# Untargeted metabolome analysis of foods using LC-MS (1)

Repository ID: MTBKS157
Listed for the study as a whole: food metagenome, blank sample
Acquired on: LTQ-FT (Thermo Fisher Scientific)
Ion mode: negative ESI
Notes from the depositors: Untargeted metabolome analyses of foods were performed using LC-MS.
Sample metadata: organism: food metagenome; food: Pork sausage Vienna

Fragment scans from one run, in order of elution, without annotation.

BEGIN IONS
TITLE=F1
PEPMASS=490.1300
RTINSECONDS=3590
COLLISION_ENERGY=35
443.1574 4
444.2825 5
446.3150 6
454.1947 100
471.9941 12
END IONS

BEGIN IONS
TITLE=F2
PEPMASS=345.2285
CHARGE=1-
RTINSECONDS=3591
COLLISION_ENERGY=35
247.2271 10
265.2700 16
301.3377 6
309.2924 20
327.2186 100
END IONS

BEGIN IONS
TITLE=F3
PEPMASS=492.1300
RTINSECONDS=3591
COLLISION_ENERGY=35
285.0147 6
311.0089 6
403.3599 4
421.3985 4
430.3549 4
445.4604 15
448.2325 32
454.1562 48
455.2683 31
456.3026 100
462.4486 4
464.3424 11
474.3092 7
476.2082 4
END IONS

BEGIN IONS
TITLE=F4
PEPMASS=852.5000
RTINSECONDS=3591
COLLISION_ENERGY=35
401.0182 5
610.5356 5
701.6254 9
728.1336 7
752.6401 5
792.3278 9
793.5475 100
805.9249 4
816.0326 14
816.9134 7
831.2825 6
END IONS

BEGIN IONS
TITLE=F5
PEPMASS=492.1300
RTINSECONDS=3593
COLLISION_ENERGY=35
267.2279 5
404.4117 4
430.4724 5
445.4073 6
447.8998 13
454.1758 43
455.1574 10
456.3150 100
463.9149 4
474.0955 5
END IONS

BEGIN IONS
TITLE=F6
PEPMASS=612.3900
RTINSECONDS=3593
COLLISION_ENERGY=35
447.2462 9
463.4890 5
477.2300 5
508.4843 100
543.6539 6
552.3796 5
567.9987 5
594.2944 10
END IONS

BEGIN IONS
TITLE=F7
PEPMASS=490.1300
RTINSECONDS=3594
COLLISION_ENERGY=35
446.3161 5
454.2201 100
472.1387 7
END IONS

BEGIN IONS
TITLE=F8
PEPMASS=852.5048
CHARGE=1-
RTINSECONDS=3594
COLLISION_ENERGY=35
502.1935 5
553.2460 7
602.4417 4
701.6833 9
763.9901 8
767.2158 7
792.9760 54
793.6251 100
808.2632 9
833.4457 8
END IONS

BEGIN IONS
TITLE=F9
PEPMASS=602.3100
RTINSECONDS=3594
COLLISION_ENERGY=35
183.1659 5
249.1724 7
250.9409 4
288.1575 11
305.9999 100
419.6508 9
501.9048 6
510.8630 7
517.4807 14
518.4654 7
528.1386 5
530.1497 8
548.4771 9
556.1679 25
557.3111 13
558.5454 39
564.2750 14
565.9915 20
572.1486 13
581.6312 9
583.0817 11
584.0966 10
END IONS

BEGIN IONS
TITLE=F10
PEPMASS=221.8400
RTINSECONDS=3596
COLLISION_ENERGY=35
72.9635 4
109.1244 18
151.0494 5
160.1414 14
164.1745 9
165.1131 35
165.9545 8
173.0900 11
173.9675 9
175.0172 31
177.1118 68
177.8446 4
183.0554 23
183.8648 10
185.0310 43
185.8701 25
186.8934 10
194.0822 6
204.8295 100
206.2346 10
END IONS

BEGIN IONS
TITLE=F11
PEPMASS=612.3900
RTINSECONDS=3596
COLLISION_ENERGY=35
431.3875 5
467.0613 4
508.4764 100
512.4606 5
522.3683 6
540.2320 6
568.5100 7
594.3748 12
END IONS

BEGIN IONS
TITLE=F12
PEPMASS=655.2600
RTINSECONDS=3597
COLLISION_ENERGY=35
290.1204 6
328.2921 17
350.9772 24
364.2406 5
460.1977 10
469.3309 4
476.2952 11
609.1243 17
618.9462 6
623.4832 7
637.3657 12
640.3166 100
641.3389 15
END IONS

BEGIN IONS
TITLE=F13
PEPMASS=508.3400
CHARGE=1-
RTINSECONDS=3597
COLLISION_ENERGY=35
281.2653 44
283.2950 100
382.1487 5
413.0407 5
449.3175 13
451.1352 7
463.7743 6
465.2745 11
473.1985 8
474.2731 4
479.1063 7
491.1123 12
494.3868 6
END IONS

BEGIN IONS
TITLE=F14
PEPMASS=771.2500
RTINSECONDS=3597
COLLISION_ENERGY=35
347.9576 7
396.1796 7
439.1096 12
457.2188 19
508.4316 26
548.2052 9
571.5425 19
596.3012 10
597.2242 94
653.4451 10
694.3533 6
695.3287 9
696.0347 6
699.5828 6
709.4772 13
724.5629 16
726.7718 19
727.4383 11
737.3057 9
741.8024 23
753.1804 100
754.1115 8
END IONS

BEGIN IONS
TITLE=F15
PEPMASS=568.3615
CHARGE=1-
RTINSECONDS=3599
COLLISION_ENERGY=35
508.4162 100
END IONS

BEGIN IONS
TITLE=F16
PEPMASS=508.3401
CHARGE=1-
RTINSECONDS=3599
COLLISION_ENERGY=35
223.9891 58
241.9943 33
254.0687 17
255.2595 22
370.2780 16
371.2117 23
407.2319 14
419.3777 24
420.3562 37
421.4673 19
432.3341 57
436.4789 22
462.4769 43
464.2206 78
465.0147 22
470.3100 21
472.1213 91
473.1913 17
478.0772 71
479.3607 15
490.2202 100
491.4941 18
END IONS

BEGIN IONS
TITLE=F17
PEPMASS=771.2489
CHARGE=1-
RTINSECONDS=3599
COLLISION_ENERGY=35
469.2590 7
470.8923 10
523.5273 10
529.9962 5
583.3325 11
593.6650 29
597.4108 100
611.4511 20
612.2079 11
613.2805 4
653.4157 4
655.4623 9
697.0273 23
709.5166 16
711.4081 27
727.3270 61
735.3254 13
741.4925 25
753.2365 71
END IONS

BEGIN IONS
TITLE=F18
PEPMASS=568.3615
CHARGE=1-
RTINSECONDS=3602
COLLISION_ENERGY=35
508.4702 100
END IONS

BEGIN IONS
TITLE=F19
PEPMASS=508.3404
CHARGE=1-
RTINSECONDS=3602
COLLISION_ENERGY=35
224.0103 30
230.0672 10
293.9128 10
311.3447 11
313.1595 26
329.1985 12
355.0838 12
375.4187 13
392.1465 9
419.0776 15
420.4981 60
432.4507 33
436.3618 10
449.9721 16
462.1678 21
462.8476 11
464.2690 62
467.2788 13
470.2421 52
472.1663 100
476.2942 37
490.1815 80
END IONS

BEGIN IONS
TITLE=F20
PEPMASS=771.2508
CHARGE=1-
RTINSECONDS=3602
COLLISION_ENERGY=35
497.6993 5
538.4110 10
553.0942 8
557.2088 12
571.3771 5
591.3970 4
597.2274 46
599.1826 11
629.2166 6
637.1680 10
680.7921 5
710.4231 15
718.9454 10
724.5200 4
726.4545 31
727.4323 33
752.9941 100
753.7944 11
END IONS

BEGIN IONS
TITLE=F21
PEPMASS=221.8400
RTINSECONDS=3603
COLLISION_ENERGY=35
100.9360 4
144.1278 17
177.1031 11
177.9515 5
179.0857 7
184.9000 10
191.9462 7
203.8531 100
204.7819 5
207.0391 4
END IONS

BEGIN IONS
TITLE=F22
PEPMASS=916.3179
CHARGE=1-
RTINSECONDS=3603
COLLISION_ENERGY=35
442.2872 70
667.4557 29
670.1376 100
776.0357 16
849.5606 24
857.8055 72
871.4053 61
873.3006 29
899.5574 79
END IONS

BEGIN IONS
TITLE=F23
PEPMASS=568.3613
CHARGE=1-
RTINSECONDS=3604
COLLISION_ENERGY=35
508.3882 100
END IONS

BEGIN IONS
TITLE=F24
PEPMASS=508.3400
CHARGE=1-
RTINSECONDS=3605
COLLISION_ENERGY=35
283.3132 100
470.2398 5
472.0948 4
END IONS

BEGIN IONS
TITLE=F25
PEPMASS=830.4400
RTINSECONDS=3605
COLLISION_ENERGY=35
271.9026 8
377.0436 12
489.6666 19
627.6526 8
637.0024 11
659.1448 12
713.9787 55
732.2300 7
766.8802 15
771.5549 6
784.2168 100
791.9217 17
799.0117 14
800.2164 5
805.4897 11
810.6124 50
812.2371 59
END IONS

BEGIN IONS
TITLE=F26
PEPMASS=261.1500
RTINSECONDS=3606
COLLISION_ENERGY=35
243.1550 100
END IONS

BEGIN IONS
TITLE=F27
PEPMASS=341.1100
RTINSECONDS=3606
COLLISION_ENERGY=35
99.1151 5
112.8475 9
119.1481 5
178.9658 28
201.1075 10
264.0493 10
271.1806 5
273.0573 8
296.9878 27
303.1008 9
305.1241 10
312.9082 8
323.2511 100
326.1626 14
END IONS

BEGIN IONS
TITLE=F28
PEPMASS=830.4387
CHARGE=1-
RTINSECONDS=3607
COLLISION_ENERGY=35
363.0638 29
447.4373 8
613.7343 4
656.3231 23
667.1288 10
694.7090 7
716.2424 19
719.2453 21
720.6480 7
724.3890 34
733.7676 12
756.2748 43
758.1021 9
783.7414 20
784.5662 100
785.8876 5
794.3093 12
812.5284 7
821.4395 30
END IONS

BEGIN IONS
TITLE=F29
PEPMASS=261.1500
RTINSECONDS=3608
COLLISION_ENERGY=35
243.1338 100
245.2171 5
END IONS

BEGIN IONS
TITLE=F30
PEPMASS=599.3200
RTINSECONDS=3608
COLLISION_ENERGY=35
240.9855 100
315.1676 55
332.8993 35
413.3300 11
418.3660 14
419.4377 89
420.3315 16
457.1436 17
495.1240 28
508.5847 18
509.4859 47
525.1043 17
539.4732 17
552.9177 28
554.3408 28
555.2556 98
563.0790 51
563.8487 19
572.5834 12
581.1237 75
582.0115 17
584.0743 18
END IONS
